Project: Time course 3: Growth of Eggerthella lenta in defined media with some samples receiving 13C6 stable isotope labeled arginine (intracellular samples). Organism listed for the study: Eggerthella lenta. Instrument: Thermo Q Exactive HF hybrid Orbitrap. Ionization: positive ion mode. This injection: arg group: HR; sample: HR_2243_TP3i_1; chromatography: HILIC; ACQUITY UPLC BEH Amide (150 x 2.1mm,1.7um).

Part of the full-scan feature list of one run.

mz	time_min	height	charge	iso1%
206.139	1.67	6.0e4	-	-
168.123	1.68	5.1e5	-	-
332.331	1.68	4.7e5	1	22
357.348	1.68	7.6e4	-	-
189.052	1.68	4.8e4	-	-
214.054	1.69	7.6e4	-	-
397.306	1.69	6.4e4	-	-
144.993	1.69	5.3e4	-	-
173.079	1.70	6.8e4	-	-
214.035	1.71	3.0e5	-	-
124.076	1.71	2.2e5	-	-
144.976	1.71	1.4e5	-	-
214.115	1.71	1.1e5	-	-
200.128	1.71	9.3e4	-	-
182.969	1.71	7.9e4	-	-
214.129	1.71	7.9e4	-	-
208.170	1.71	7.0e4	-	-
183.009	1.71	4.9e4	-	-
144.950	1.71	4.5e4	-	-
332.316	1.72	4.5e5	1	22
198.177	1.72	2.9e5	-	-
96.961	1.72	1.7e5	-	-
299.306	1.72	1.0e5	-	-
182.940	1.72	8.2e4	-	-
99.969	1.72	7.7e4	-	-
140.967	1.72	7.0e4	-	-
309.896	1.72	6.5e4	-	-
95.086	1.72	5.8e4	-	-
90.507	1.72	5.3e4	-	-
182.022	1.72	4.4e4	-	-
220.133	1.72	4.4e4	-	-
214.149	1.72	2.9e5	-	-
214.180	1.72	2.6e5	-	-
232.192	1.72	1.6e5	-	-
215.105	1.72	9.7e4	-	-
198.196	1.72	8.2e4	-	-
139.999	1.73	1.5e5	-	-
284.332	1.73	1.2e5	-	-
214.119	1.73	1.0e5	-	-
217.098	1.73	7.6e4	-	-
196.184	1.74	9.2e4	-	-
156.102	1.76	2.7e5	-	-
174.113	1.76	1.5e5	-	-
283.175	1.77	3.0e5	-	-
214.112	1.77	2.7e5	-	-
213.208	1.77	9.2e4	-	-
214.977	1.77	9.0e4	-	-
196.187	1.77	7.5e4	-	-
404.816	1.77	4.9e4	-	-
394.353	1.77	4.6e4	-	-
152.107	1.77	4.2e4	-	-
338.342	1.77	4.1e4	-	-
146.060	1.78	1.9e5	-	-
140.967	1.78	9.2e4	-	-
173.129	1.78	7.5e4	-	-
217.098	1.78	6.1e4	-	-
460.270	1.78	5.2e4	-	-
146.027	1.78	4.8e4	-	-
84.946	1.78	4.7e4	-	-
183.985	1.79	1.6e5	-	-
77.999	1.79	6.7e4	-	-
177.980	1.79	6.0e4	-	-
215.035	1.79	4.5e4	-	-
144.971	1.79	4.3e4	-	-
60.045	1.81	4.8e5	-	-
196.162	1.81	2.4e5	-	-
141.969	1.81	8.7e4	-	-
159.113	1.82	2.2e5	-	-
214.035	1.82	2.1e5	-	-
139.999	1.82	1.4e5	-	-
215.105	1.82	1.1e5	-	-
298.134	1.82	8.1e4	-	-
99.969	1.82	7.6e4	-	-
99.092	1.82	5.6e4	-	-
327.202	1.82	5.4e4	-	-
187.981	1.82	4.6e4	-	-
198.237	1.82	4.5e4	-	-
214.032	1.83	3.3e5	-	-
214.067	1.83	1.9e5	-	-
221.011	1.83	8.3e4	-	-
250.986	1.83	6.9e4	-	-
233.122	1.83	6.9e4	-	-
74.079	1.86	7.4e5	-	-
92.089	1.86	2.2e5	-	-
214.116	1.86	1.5e5	-	-
197.168	1.86	1.2e5	-	-
146.027	1.86	5.1e4	-	-
388.255	1.87	4.9e5	1	18
329.317	1.87	1.7e5	-	-
354.932	1.87	1.3e5	-	-
184.990	1.87	1.2e5	-	-
97.973	1.87	6.7e4	-	-
273.254	1.87	6.5e4	-	-
379.250	1.87	5.7e4	-	-
182.022	1.87	5.3e4	-	-
125.091	1.87	4.7e4	-	-
122.091	1.88	2.2e5	-	-
96.961	1.88	1.5e5	-	-
200.237	1.88	9.8e4	-	-
99.014	1.88	7.3e4	-	-
